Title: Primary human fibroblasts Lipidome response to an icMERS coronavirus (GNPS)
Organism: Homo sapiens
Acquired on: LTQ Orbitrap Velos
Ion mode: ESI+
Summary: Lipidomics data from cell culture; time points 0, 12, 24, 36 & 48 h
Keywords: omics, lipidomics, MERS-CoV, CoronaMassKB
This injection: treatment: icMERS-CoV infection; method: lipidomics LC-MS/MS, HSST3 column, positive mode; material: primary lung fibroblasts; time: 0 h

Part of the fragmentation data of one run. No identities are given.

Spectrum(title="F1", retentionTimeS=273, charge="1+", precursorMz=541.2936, masses=np.array([509.3398, 315.1482, 523.4713, 239.0933, 271.1769, 524.2867, 477.2926, 195.1001, 483.4617, 532.6023, 465.4115, 359.2829, 508.3369, 510.1338, 481.3700, 283.1808, 253.1808, 163.0282, 409.2722, 464.5462, 285.2584, 309.2527]), heights=np.array([100, 27, 19, 19, 14, 10, 9, 7, 7, 7, 5, 4, 4, 4, 4, 4, 3, 3, 3, 3, 3, 3]))

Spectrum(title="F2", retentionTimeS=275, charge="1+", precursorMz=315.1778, masses=np.array([163.0721, 239.1243, 177.0878, 207.0981, 209.1138]), heights=np.array([100, 26, 16, 10, 10]))

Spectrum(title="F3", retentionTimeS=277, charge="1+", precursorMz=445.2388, masses=np.array([371.1945, 253.1031, 195.0377, 313.1701, 429.1071, 311.1599, 385.2513, 181.0168, 427.1420, 239.1266, 137.0068, 237.1120, 255.1269, 183.0314, 327.1728, 428.4843, 197.0414, 297.1654, 436.6588, 387.2658, 413.1810, 139.0687]), heights=np.array([100, 70, 64, 55, 42, 34, 29, 29, 21, 15, 12, 11, 10, 10, 9, 8, 7, 7, 6, 6, 5, 5]))

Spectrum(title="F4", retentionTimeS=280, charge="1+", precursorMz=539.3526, masses=np.array([463.2550, 522.2131, 215.0566, 445.2235, 481.3178, 521.4476, 506.1763, 181.0799, 123.0198, 427.1702, 409.2321, 530.6710, 411.3129, 507.4171, 399.2964, 157.0034, 429.3069, 283.0993, 284.0750, 479.3911, 137.0731, 273.2594]), heights=np.array([100, 85, 58, 55, 37, 34, 28, 25, 20, 13, 12, 10, 10, 8, 8, 7, 7, 6, 5, 5, 5, 4]))

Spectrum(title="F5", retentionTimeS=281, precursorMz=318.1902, masses=np.array([301.1277, 157.0766, 102.0148, 300.1924, 283.1114, 103.0809, 99.0175, 113.0534, 97.0204, 123.0943, 255.1407, 126.9824, 169.0928, 185.1308, 109.0331, 243.0938, 217.0589, 143.0740, 115.0970, 101.0459, 155.1554, 241.1457]), heights=np.array([100, 29, 25, 25, 17, 11, 11, 10, 9, 8, 7, 7, 7, 7, 6, 6, 6, 5, 5, 5, 5, 5]))

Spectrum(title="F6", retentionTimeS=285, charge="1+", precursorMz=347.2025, masses=np.array([329.2126, 315.1642, 330.2455, 275.1828, 287.2373, 312.1434, 301.2231, 243.2166, 304.2494, 311.3258, 174.2238, 273.2175, 289.3169, 319.2754, 328.1972, 338.3758, 271.2454, 125.0804, 233.2179, 153.1395, 283.1657, 259.2275]), heights=np.array([100, 56, 45, 21, 15, 14, 12, 12, 12, 11, 10, 9, 7, 7, 6, 6, 6, 6, 6, 5, 5, 5]))

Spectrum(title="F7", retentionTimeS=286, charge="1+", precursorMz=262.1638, masses=np.array([227.1449, 244.1811, 245.1176, 185.1577, 151.0905, 113.0466, 99.0399, 127.0886, 234.2453, 107.0831, 220.1624, 209.0948, 216.1707, 137.0348, 203.2466, 227.9793, 204.0916, 187.1687, 230.2120, 233.2483, 202.2386, 115.1206]), heights=np.array([100, 66, 56, 27, 24, 20, 18, 16, 15, 8, 8, 8, 8, 7, 7, 6, 6, 6, 5, 5, 5, 5]))

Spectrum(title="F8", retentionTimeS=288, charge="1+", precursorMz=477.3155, masses=np.array([459.3757, 460.3125, 445.2886, 295.1897, 383.3327, 419.3569, 401.3558, 403.3094, 417.3080, 458.4910, 469.0464, 415.2930, 251.2805, 441.3972, 367.3304, 345.2177, 418.4209, 468.1824, 265.1460, 442.2654, 227.1725, 349.2472]), heights=np.array([100, 87, 78, 59, 28, 20, 19, 18, 16, 16, 15, 14, 12, 11, 11, 10, 10, 10, 8, 8, 7, 7]))

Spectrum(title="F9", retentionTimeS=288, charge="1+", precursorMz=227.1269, masses=np.array([227.1297, 191.1060, 167.1062, 209.1166, 181.1218, 151.0722, 91.0539, 113.0594, 134.0959, 209.1527, 163.1111, 173.0954, 149.0953, 123.0802, 139.1114, 121.1009, 210.1841, 107.0852, 163.1477, 125.0959, 140.1427, 181.1006]), heights=np.array([100, 86, 85, 49, 28, 22, 21, 18, 18, 16, 16, 14, 14, 12, 11, 11, 11, 10, 10, 10, 9, 9]))

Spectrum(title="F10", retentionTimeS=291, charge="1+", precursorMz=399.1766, masses=np.array([381.2545, 255.1269, 311.1473, 380.2664, 367.2675, 390.6909, 325.2338, 267.0899, 339.2166, 193.1215, 382.2566, 285.2216, 369.2479, 340.2518, 341.1765, 329.2723, 253.1547, 273.2621, 299.1796, 366.3210, 195.1284, 171.0581]), heights=np.array([100, 73, 51, 33, 28, 28, 27, 27, 20, 18, 17, 17, 15, 15, 15, 13, 13, 13, 13, 12, 12, 11]))

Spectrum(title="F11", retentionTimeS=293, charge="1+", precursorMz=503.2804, masses=np.array([429.2681, 311.1897, 253.1136, 195.0876, 371.2411, 369.2458, 443.3361, 485.3589, 239.0630, 181.0558, 365.2616, 313.1586, 486.3463, 297.2439, 471.3035, 281.0622, 383.2937, 255.1538, 325.1776, 197.1120, 293.1331, 235.1811]), heights=np.array([100, 88, 67, 56, 55, 39, 32, 19, 18, 14, 12, 12, 12, 12, 11, 10, 9, 8, 8, 8, 6, 5]))

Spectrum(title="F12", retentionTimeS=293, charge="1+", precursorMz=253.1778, masses=np.array([151.0723, 183.0984, 253.1758, 221.1504, 195.1002, 235.1673, 235.1318, 113.0594, 123.0802, 217.1580, 193.1212, 177.0897]), heights=np.array([100, 73, 24, 6, 4, 4, 4, 3, 3, 2, 2, 2]))

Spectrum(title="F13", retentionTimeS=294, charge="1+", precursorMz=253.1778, masses=np.array([183.1312, 235.2204, 221.2072, 217.2201, 209.1822, 195.1668, 151.1080, 193.1972, 207.1974, 123.0980, 211.1480, 189.1921, 179.1479, 225.2247, 236.2486]), heights=np.array([100, 95, 23, 12, 9, 8, 8, 6, 4, 3, 3, 2, 2, 2, 2]))

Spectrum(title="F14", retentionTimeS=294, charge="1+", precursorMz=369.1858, masses=np.array([369.1858, 337.1584, 295.1507, 237.1091, 209.1139, 123.0413, 195.0984, 181.0830, 163.0721, 327.0769, 311.1817, 255.1557, 165.0879, 183.0621, 151.0723, 197.0776, 221.1141, 235.1299, 137.0567, 177.0879, 179.1040, 309.1668]), heights=np.array([100, 29, 13, 10, 7, 6, 6, 6, 6, 5, 5, 5, 4, 4, 4, 4, 3, 3, 3, 3, 2, 2]))

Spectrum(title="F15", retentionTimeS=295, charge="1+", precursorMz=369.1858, masses=np.array([295.1610, 351.2325, 309.1903, 337.1862, 237.0877, 299.1354, 255.1184, 311.1885, 235.1906, 281.1060, 352.2404, 195.0850, 350.2923, 251.2441, 253.0072, 197.0869, 181.1190, 265.2517, 323.2891, 123.0030, 333.2151, 223.0935]), heights=np.array([100, 99, 78, 61, 54, 48, 40, 38, 31, 27, 24, 20, 20, 20, 19, 19, 18, 17, 16, 16, 16, 15]))

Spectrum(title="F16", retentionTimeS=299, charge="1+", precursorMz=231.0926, masses=np.array([213.0622, 203.1071, 214.0258, 189.1477, 175.1300, 185.0619, 173.1933, 171.0182, 199.1665, 195.0631, 128.0874, 184.1509, 201.2583, 157.1068, 124.0407, 187.1691, 159.1435, 127.0584, 174.1516, 161.1609, 137.0365, 186.0657]), heights=np.array([100, 55, 30, 23, 23, 19, 17, 15, 14, 12, 9, 9, 9, 7, 7, 7, 7, 7, 6, 6, 5, 5]))

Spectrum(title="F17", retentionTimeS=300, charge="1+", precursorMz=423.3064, masses=np.array([347.1568, 365.2412, 405.2459, 329.1429, 391.1636, 215.0148, 363.2715, 213.0210, 406.2832, 349.1348, 414.7797, 335.1611, 291.1261, 253.1954, 275.1588, 295.2090, 377.2641, 387.3146, 323.2275, 309.2623, 251.1501, 231.1090]), heights=np.array([100, 59, 44, 16, 14, 14, 13, 11, 9, 8, 7, 6, 5, 5, 4, 4, 4, 4, 4, 4, 3, 3]))

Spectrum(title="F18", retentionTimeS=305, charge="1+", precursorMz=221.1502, masses=np.array([203.0843, 151.0315, 161.0593, 179.0996, 163.0566, 175.1465, 149.0471, 193.1775, 123.1498, 147.0571, 185.1413, 165.0327, 137.1351, 204.0612, 140.1309, 125.1492, 109.1101, 171.0965]), heights=np.array([100, 44, 29, 25, 9, 9, 7, 7, 5, 5, 4, 3, 3, 3, 3, 3, 2, 2]))

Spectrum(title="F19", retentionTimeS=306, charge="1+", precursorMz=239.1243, masses=np.array([163.0430, 221.1293, 209.0947, 203.1280, 179.1338, 133.0840, 207.0917, 181.0994, 193.1364, 177.1400, 139.1289, 123.1039, 161.1850, 220.2275, 155.0631, 211.1418, 140.1623, 121.0863]), heights=np.array([100, 37, 22, 8, 6, 6, 5, 5, 5, 4, 4, 3, 3, 3, 3, 3, 2, 2]))

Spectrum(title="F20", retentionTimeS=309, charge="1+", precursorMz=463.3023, masses=np.array([445.3489, 446.2614, 431.3696, 405.3095, 433.2720, 387.2701, 403.2033, 359.3173, 369.2343, 444.4290, 454.9371, 427.3270, 428.2829, 401.2590, 232.1708, 454.2267, 422.9109, 233.1562, 157.0706, 400.4404, 305.2242, 430.1996]), heights=np.array([100, 93, 64, 43, 26, 21, 21, 20, 19, 17, 15, 15, 14, 14, 13, 13, 11, 10, 10, 9, 8, 8]))

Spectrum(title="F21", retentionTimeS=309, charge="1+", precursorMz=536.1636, masses=np.array([299.0608, 281.0502, 149.0444, 415.0351, 344.9754, 359.0273, 167.0549, 221.0837, 223.0628, 341.0166, 239.0943, 326.9643, 147.0651, 225.0424, 503.1054, 309.2026, 355.0692]), heights=np.array([100, 68, 53, 48, 23, 16, 14, 11, 10, 10, 6, 5, 5, 3, 3, 2, 2]))

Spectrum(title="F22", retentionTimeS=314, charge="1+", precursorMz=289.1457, masses=np.array([271.1909, 231.1181, 253.2050, 257.2681, 272.1595, 243.2527, 229.1967, 247.1709, 261.2525, 101.1356, 254.1454, 213.1228, 233.1420, 171.1602, 201.1421, 232.0566, 189.1438, 225.1379, 230.2701, 166.9296, 113.0799, 245.2490]), heights=np.array([100, 89, 86, 38, 27, 25, 15, 14, 12, 10, 10, 10, 9, 7, 7, 6, 6, 6, 6, 6, 5, 5]))

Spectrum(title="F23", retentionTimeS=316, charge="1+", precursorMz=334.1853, masses=np.array([316.2358, 317.1746, 171.0726, 101.0608, 299.1946, 169.1440, 113.0479, 115.0573, 251.1646, 109.1280, 187.0323, 167.0790, 123.0859, 148.9924, 302.2540, 292.2805, 204.1960, 127.1359, 157.1932, 271.1141, 155.1512, 241.1357]), heights=np.array([100, 88, 24, 23, 20, 20, 18, 14, 14, 13, 11, 11, 10, 10, 9, 9, 8, 8, 7, 7, 6, 6]))

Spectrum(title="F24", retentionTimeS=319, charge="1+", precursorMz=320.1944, masses=np.array([303.2147, 302.2530, 237.1436, 301.3412, 246.1233, 285.3363, 249.2942, 227.1643, 195.1812, 288.2547, 284.7347, 185.1584, 125.1036, 245.2099, 97.1337, 123.1029, 250.1862, 262.1810, 113.1111, 127.1098, 101.1128, 275.2265]), heights=np.array([100, 96, 32, 20, 17, 15, 15, 13, 13, 11, 10, 8, 8, 7, 6, 6, 6, 6, 5, 5, 5, 5]))

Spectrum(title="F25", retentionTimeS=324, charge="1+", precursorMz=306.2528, masses=np.array([288.1958, 289.1698, 246.2777, 274.1122, 260.2549, 276.2094, 270.1914, 287.2216, 271.1648, 170.1613, 234.1222, 279.2956, 262.2061, 243.1384, 222.1685, 201.0929, 192.1090, 290.3344, 134.0101, 219.2053, 138.0642, 149.0392]), heights=np.array([100, 88, 22, 21, 13, 12, 11, 11, 10, 9, 7, 7, 7, 6, 6, 6, 6, 6, 5, 5, 5, 5]))

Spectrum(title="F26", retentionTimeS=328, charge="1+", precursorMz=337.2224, masses=np.array([320.2118, 319.1782, 305.1422, 292.1446, 277.1288, 265.1617, 279.1491, 301.2471, 291.2628, 261.1136, 263.1982, 249.2213, 295.1268, 179.1690, 253.0985, 169.1086, 267.3177]), heights=np.array([100, 38, 19, 7, 7, 6, 6, 5, 4, 3, 3, 3, 3, 3, 2, 2, 2]))

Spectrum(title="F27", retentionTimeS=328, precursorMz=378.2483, masses=np.array([360.2268, 292.2012, 97.0647, 332.2347, 199.1210, 99.0434, 210.1227, 142.0859, 211.1224, 138.0909, 277.1567, 209.1156, 141.0908, 115.0757, 193.1114, 226.1528, 139.0760]), heights=np.array([100, 43, 5, 5, 4, 4, 4, 4, 3, 3, 3, 3, 2, 2, 2, 2, 2]))

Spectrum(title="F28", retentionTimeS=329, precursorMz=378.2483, masses=np.array([360.2177, 361.1497, 292.1715, 343.2176, 99.0212, 359.2895, 210.0630, 248.1478, 346.2461, 112.9682, 333.2398, 123.0942, 320.2979, 211.1043, 111.0672, 97.0227, 342.2357, 157.0074, 115.0857, 318.1234, 362.0836, 101.0597]), heights=np.array([100, 76, 74, 15, 10, 9, 8, 8, 8, 7, 7, 7, 6, 6, 6, 6, 6, 5, 5, 5, 4, 4]))

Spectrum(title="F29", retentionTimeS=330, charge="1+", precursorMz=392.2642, masses=np.array([374.2479, 373.2880, 289.1831, 375.1788, 290.1884, 307.2255, 360.2071, 329.2410, 357.3029, 113.0895, 334.3129, 292.2916, 99.0833, 148.9970, 280.1357, 123.1326, 308.2234, 97.0870, 111.0807, 157.0989, 348.3365, 341.2138]), heights=np.array([100, 82, 55, 40, 30, 18, 17, 14, 14, 13, 12, 11, 10, 9, 8, 8, 7, 7, 7, 7, 7, 6]))

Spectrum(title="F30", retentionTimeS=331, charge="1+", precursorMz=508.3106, masses=np.array([473.2377, 491.2538, 490.3672, 450.3504, 445.3103, 476.3531, 419.2668, 431.2031, 270.1591, 474.2279, 500.1267, 449.3427]), heights=np.array([100, 52, 20, 6, 5, 5, 4, 4, 3, 3, 2, 2]))

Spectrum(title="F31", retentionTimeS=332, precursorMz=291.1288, masses=np.array([291.1291, 221.1503, 139.0723, 259.0597, 123.0800, 273.1796, 273.1468, 231.1377, 163.1113, 253.1765]), heights=np.array([100, 16, 2, 1, 1, 1, 1, 1, 1, 1]))

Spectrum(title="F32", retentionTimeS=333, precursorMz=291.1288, masses=np.array([273.2135, 221.1514, 259.0919, 253.1992, 274.1681, 233.1851, 255.1859, 231.1852, 272.1941, 245.2057, 227.1876, 221.8714, 163.1160, 263.2553, 195.0845, 213.1943, 215.2246, 203.2465, 235.1573, 247.2163, 123.1168, 249.2002]), heights=np.array([100, 99, 28, 21, 20, 18, 17, 13, 10, 10, 8, 8, 6, 5, 5, 5, 5, 4, 4, 4, 4, 4]))

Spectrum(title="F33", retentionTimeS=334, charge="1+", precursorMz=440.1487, masses=np.array([381.1611, 423.2535, 422.3120, 269.1742, 421.3180, 213.1648, 408.2168, 431.3044, 382.2479, 380.2274, 405.2190, 270.2388, 324.2617, 407.2919, 379.3162, 341.2499, 227.1847, 214.1255, 307.2424, 404.3493, 208.2161, 323.2452]), heights=np.array([100, 81, 69, 35, 26, 22, 20, 17, 16, 16, 15, 13, 10, 10, 9, 9, 8, 7, 7, 6, 6, 6]))

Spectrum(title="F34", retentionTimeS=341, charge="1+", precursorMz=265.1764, masses=np.array([247.1475, 233.1783, 149.0596, 195.0929, 219.1276, 229.1833, 207.1351, 237.1927, 205.1561, 223.1613, 234.1220, 137.1545, 191.0834, 203.2116, 151.1637, 163.1197, 129.1432, 246.2051, 153.1735, 201.1879, 135.1681, 187.1189]), heights=np.array([100, 71, 32, 29, 15, 12, 9, 9, 9, 9, 6, 6, 5, 4, 4, 4, 4, 4, 4, 3, 3, 3]))

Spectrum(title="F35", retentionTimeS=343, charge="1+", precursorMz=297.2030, masses=np.array([265.1719, 279.1761, 196.0734, 237.1152, 261.1733, 251.1641, 280.0781, 227.1483, 169.0790, 267.2280, 239.1444, 253.1810, 220.9834, 195.1699, 233.1952, 151.1182, 223.1258, 123.0675, 165.1278, 269.1791, 209.1174, 265.8843]), heights=np.array([100, 83, 45, 23, 13, 11, 10, 9, 9, 8, 8, 7, 6, 5, 4, 4, 4, 4, 3, 3, 3, 3]))

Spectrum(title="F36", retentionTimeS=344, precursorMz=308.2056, masses=np.array([290.1738, 291.2427, 164.1063, 290.2320, 202.1581, 290.2130, 244.1677, 122.0960, 233.1500, 123.0804, 113.0592, 169.0850, 223.1545, 225.1032]), heights=np.array([100, 21, 20, 19, 19, 13, 9, 8, 6, 5, 4, 4, 4, 4]))

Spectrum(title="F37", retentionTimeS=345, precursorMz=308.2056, masses=np.array([290.1801, 291.1600, 276.1848, 250.2483, 248.1550, 236.1842, 272.1586, 252.2729, 262.1947, 180.1926, 266.2918, 169.1983, 164.0152, 224.2093, 280.3257, 153.0833, 210.1648, 235.1561, 263.1417, 234.2334, 138.1672, 203.1977]), heights=np.array([100, 37, 13, 10, 8, 6, 5, 5, 5, 5, 4, 4, 4, 3, 3, 3, 3, 3, 3, 3, 3, 2]))

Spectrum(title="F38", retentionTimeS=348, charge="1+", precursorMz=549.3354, masses=np.array([540.4459, 531.4126, 517.4483, 491.3672, 532.3758, 415.0862, 489.2689, 514.4984, 541.4039, 530.4550, 473.3259, 451.7359, 513.4549, 490.4434, 461.3533, 415.8735, 455.4491, 419.2535, 361.2466, 449.3517]), heights=np.array([100, 28, 16, 10, 8, 5, 4, 4, 4, 3, 3, 3, 3, 3, 2, 2, 2, 2, 2, 2]))

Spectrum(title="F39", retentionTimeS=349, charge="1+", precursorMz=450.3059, masses=np.array([392.3289, 432.3483, 433.2614, 391.3487, 266.2327, 265.1864, 450.3024, 418.2881, 415.2623, 393.2341, 390.3177, 431.3600, 123.0859, 374.3064, 292.2901, 373.3792, 414.3609, 191.1328, 209.1314, 113.1242, 376.3126, 434.2767]), heights=np.array([100, 31, 31, 30, 14, 10, 10, 9, 6, 6, 5, 4, 4, 4, 3, 3, 3, 3, 3, 3, 2, 2]))

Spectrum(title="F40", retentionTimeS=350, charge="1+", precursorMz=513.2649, masses=np.array([504.7845, 495.3086, 413.1888, 481.2781, 453.2726, 441.2260, 455.3358, 439.2032, 496.2613, 488.8617, 425.2710, 478.2887, 229.1400, 383.2855, 269.0845, 309.0703, 325.2436, 367.1095, 381.3081, 454.3889, 341.2841, 267.1168]), heights=np.array([100, 84, 65, 48, 47, 33, 30, 28, 25, 21, 21, 20, 19, 19, 18, 18, 15, 15, 14, 13, 11, 11]))

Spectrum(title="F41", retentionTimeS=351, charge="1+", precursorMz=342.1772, masses=np.array([325.1738, 324.2485, 310.3121, 307.1718, 270.1661, 269.1689, 306.1502, 297.0665, 265.1377, 282.2496, 279.2279, 91.0780, 296.0241, 254.2032, 284.2046, 266.1531, 258.1405, 268.2083, 225.1886, 281.1931, 271.2299, 267.2058]), heights=np.array([100, 67, 25, 24, 22, 12, 11, 8, 8, 8, 7, 7, 7, 6, 6, 6, 5, 5, 5, 5, 5, 4]))

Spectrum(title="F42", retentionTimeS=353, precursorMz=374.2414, masses=np.array([357.2115, 356.2891, 291.1982, 339.2321, 342.1575, 317.3229, 311.2868, 297.2437, 169.0087, 338.3453, 300.1734, 290.1905, 329.3157, 227.2419, 314.1717, 123.0552, 318.2798, 316.1969, 207.1198, 99.1067, 298.1953, 188.2149]), heights=np.array([100, 69, 63, 22, 22, 19, 18, 14, 11, 11, 10, 10, 9, 8, 8, 7, 7, 7, 6, 5, 5, 5]))

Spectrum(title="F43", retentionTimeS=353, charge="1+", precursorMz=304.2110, masses=np.array([234.1536, 233.1500, 148.0244, 286.1781, 277.1798, 286.2131, 123.0795, 287.1985, 149.0589, 221.1280, 244.0965, 248.1274, 220.1068]), heights=np.array([100, 95, 45, 6, 4, 3, 3, 3, 3, 2, 2, 2, 2]))

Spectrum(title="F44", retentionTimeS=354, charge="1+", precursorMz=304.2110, masses=np.array([286.2188, 287.1619, 234.1814, 233.1880, 211.1555, 148.0175, 269.1443, 228.1990, 219.2241, 251.2504, 272.2383, 260.1614, 258.2533, 246.2756, 266.2426, 127.1235, 139.1379, 244.1277, 262.1518, 151.1901, 268.2638, 99.0989]), heights=np.array([100, 77, 71, 64, 55, 38, 21, 12, 11, 11, 11, 8, 6, 6, 6, 6, 6, 5, 5, 5, 5, 4]))

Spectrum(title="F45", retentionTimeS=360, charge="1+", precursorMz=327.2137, masses=np.array([295.2199, 309.2534, 251.0055, 310.2517, 239.2420, 177.1870, 267.2810, 253.2346, 291.2023, 281.2489, 271.3010, 133.0192, 283.2412, 197.1666, 269.3380, 227.2538, 299.2532, 235.2064, 169.1806, 137.1225, 181.0706, 223.2430]), heights=np.array([100, 43, 13, 9, 8, 7, 7, 6, 5, 5, 5, 5, 4, 4, 3, 3, 3, 3, 3, 3, 3, 3]))

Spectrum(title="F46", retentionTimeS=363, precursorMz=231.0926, masses=np.array([213.1926, 203.1315, 175.1037, 199.1111, 214.1521, 198.1547, 149.0771, 189.1430, 212.2042, 173.1706, 185.0902, 195.1832, 187.1376, 135.1550, 171.0513, 159.1584, 161.1888, 199.7837, 124.0346, 171.8300, 74.0614, 147.1469]), heights=np.array([100, 70, 55, 41, 38, 34, 25, 24, 19, 18, 13, 13, 10, 9, 6, 6, 6, 5, 5, 4, 4, 4]))

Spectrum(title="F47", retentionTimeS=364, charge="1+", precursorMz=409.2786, masses=np.array([392.2969, 292.2691, 293.2217, 391.3289, 333.2826, 349.2775, 332.2875, 393.0131, 377.2683, 361.2863, 351.2715, 390.3748, 277.2590, 335.2567]), heights=np.array([100, 24, 23, 15, 8, 5, 5, 4, 4, 4, 3, 2, 2, 2]))

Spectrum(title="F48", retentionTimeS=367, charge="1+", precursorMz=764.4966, masses=np.array([683.4152, 199.0618, 331.1584, 665.4111, 577.4053, 595.4056, 375.2031, 507.3143, 243.0973, 225.0702, 489.3850, 463.2688, 579.5413, 551.2571, 533.3623, 621.3513, 419.3559]), heights=np.array([100, 25, 12, 10, 7, 6, 5, 4, 3, 3, 3, 3, 3, 2, 2, 2, 2]))

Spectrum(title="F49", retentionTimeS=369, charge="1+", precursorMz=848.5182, masses=np.array([767.5208, 749.4784, 199.0963, 679.4487, 661.5043, 331.2091, 547.3542, 830.6183, 591.4683, 831.6379, 573.4493, 503.4016, 705.5304, 459.3740, 529.3953, 635.5687, 225.1026, 617.5114, 485.3701, 375.3285, 243.1611, 287.1796]), heights=np.array([100, 18, 12, 9, 9, 6, 5, 4, 4, 4, 4, 4, 4, 3, 3, 3, 3, 3, 2, 2, 2, 2]))

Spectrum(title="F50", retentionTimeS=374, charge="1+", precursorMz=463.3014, masses=np.array([445.3157, 446.1736, 405.2648, 369.1225, 387.2790, 431.3854, 403.1520, 157.0829, 444.4098, 430.3450, 404.2354, 427.2600, 454.5396, 353.3745, 428.2932, 215.0505, 123.0407, 390.3757, 334.8485, 420.1753, 381.2191, 389.2709]), heights=np.array([100, 85, 74, 74, 52, 42, 35, 32, 18, 16, 15, 14, 13, 12, 12, 11, 11, 10, 10, 8, 8, 7]))

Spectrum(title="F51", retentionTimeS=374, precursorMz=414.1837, masses=np.array([229.0792, 209.1161, 135.0798, 228.0852, 227.0822, 233.1492, 355.2429, 353.1876]), heights=np.array([100, 26, 17, 5, 4, 3, 2, 2]))

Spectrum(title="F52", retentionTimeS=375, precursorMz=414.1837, masses=np.array([397.1722, 229.0955, 396.2860, 209.1440, 228.0983, 227.0977, 395.3594, 210.1114, 397.9860]), heights=np.array([100, 91, 25, 22, 11, 9, 4, 3, 2]))

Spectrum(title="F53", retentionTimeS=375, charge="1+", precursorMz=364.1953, masses=np.array([347.1768, 101.0524, 88.1103, 346.3338, 287.1439, 332.2695, 345.3293, 364.1918, 329.2052, 280.1664, 328.2662, 99.0936, 331.2232, 277.2655, 305.2377]), heights=np.array([100, 63, 35, 29, 25, 8, 7, 5, 4, 4, 2, 2, 2, 2, 2]))

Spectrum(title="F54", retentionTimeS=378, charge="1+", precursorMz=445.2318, masses=np.array([429.1382, 427.3176, 413.2739, 387.2803, 428.3098, 373.1671, 415.4102, 295.2444, 385.3401, 341.0999, 329.1826, 426.3256, 369.3889, 313.2799, 371.2505, 382.3750, 245.1908, 187.0770, 241.2056, 255.2144, 386.4182, 357.3192]), heights=np.array([100, 52, 31, 20, 18, 16, 11, 11, 11, 9, 9, 8, 8, 7, 7, 7, 6, 6, 6, 5, 5, 5]))

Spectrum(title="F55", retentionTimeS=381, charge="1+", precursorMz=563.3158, masses=np.array([545.4754, 531.3923, 487.3442, 546.5157, 292.2422, 505.3322, 503.3712, 527.3992, 544.4818, 171.1346, 458.3677, 469.3849, 554.5891, 528.4158, 530.3751, 502.3981, 475.3642, 538.1458, 499.2176, 172.1307, 519.3224, 451.3249]), heights=np.array([100, 54, 42, 42, 42, 39, 31, 27, 26, 24, 21, 20, 19, 15, 14, 13, 13, 12, 12, 11, 11, 11]))

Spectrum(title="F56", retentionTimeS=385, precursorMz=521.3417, masses=np.array([463.2900, 445.2852, 489.2816, 215.0212, 503.3247, 504.3457, 339.1407, 521.3425, 427.2802, 181.0325, 491.4185, 457.2393, 461.2729, 444.5339, 123.0403, 409.3160, 462.4581, 329.2459, 295.2658, 486.2916, 157.0613, 505.1558]), heights=np.array([100, 92, 88, 68, 66, 49, 43, 29, 28, 25, 25, 21, 19, 18, 17, 16, 16, 11, 11, 10, 9, 9]))

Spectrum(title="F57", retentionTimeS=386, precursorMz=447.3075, masses=np.array([389.2594, 429.2983, 431.1153, 430.3175, 415.2090, 388.2552, 333.1792, 376.2547, 387.2527, 402.2676, 411.2671, 289.1273, 171.1257, 438.8947, 412.2277, 345.2905, 401.3333, 390.3031, 428.3891, 309.1483, 277.0937, 348.3009]), heights=np.array([100, 92, 50, 30, 30, 22, 21, 18, 14, 13, 12, 12, 11, 10, 9, 9, 9, 9, 8, 8, 8, 8]))

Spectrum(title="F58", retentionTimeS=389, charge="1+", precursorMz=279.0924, masses=np.array([261.1588, 205.0487, 221.1064, 243.1458, 149.0603, 219.1032, 247.1071, 201.1386, 233.1279, 262.0132, 260.1992, 203.0740, 237.1640, 223.1572, 251.2099, 123.0771, 193.1643, 109.0523, 215.2311, 151.1117, 209.1190, 235.1046]), heights=np.array([100, 21, 19, 18, 16, 15, 13, 11, 11, 9, 9, 7, 7, 6, 6, 6, 5, 5, 5, 4, 4, 4]))

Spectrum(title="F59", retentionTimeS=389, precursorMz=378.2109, masses=np.array([361.1769, 210.0835, 211.0662, 209.0977, 301.1609, 101.0321, 360.3326, 115.0399, 343.2705, 191.0875, 102.1096, 192.1078, 193.0550, 359.3640, 173.0622, 174.1141, 346.2793, 239.2575, 99.0582, 175.1886]), heights=np.array([100, 53, 44, 36, 34, 24, 23, 23, 8, 7, 6, 6, 6, 4, 4, 4, 3, 3, 3, 3]))

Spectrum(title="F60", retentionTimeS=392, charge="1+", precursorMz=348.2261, masses=np.array([330.2278, 331.1978, 264.1135, 277.1634, 265.1252, 113.0306, 316.1170, 292.2318, 278.1889, 313.2422, 306.1620, 276.1780, 312.2107, 274.2466, 304.2097, 288.2781, 290.2642, 329.3234, 320.2256, 302.2974, 226.2025, 303.3353]), heights=np.array([100, 79, 33, 17, 17, 14, 14, 13, 12, 12, 8, 7, 7, 6, 6, 5, 5, 5, 4, 4, 4, 4]))
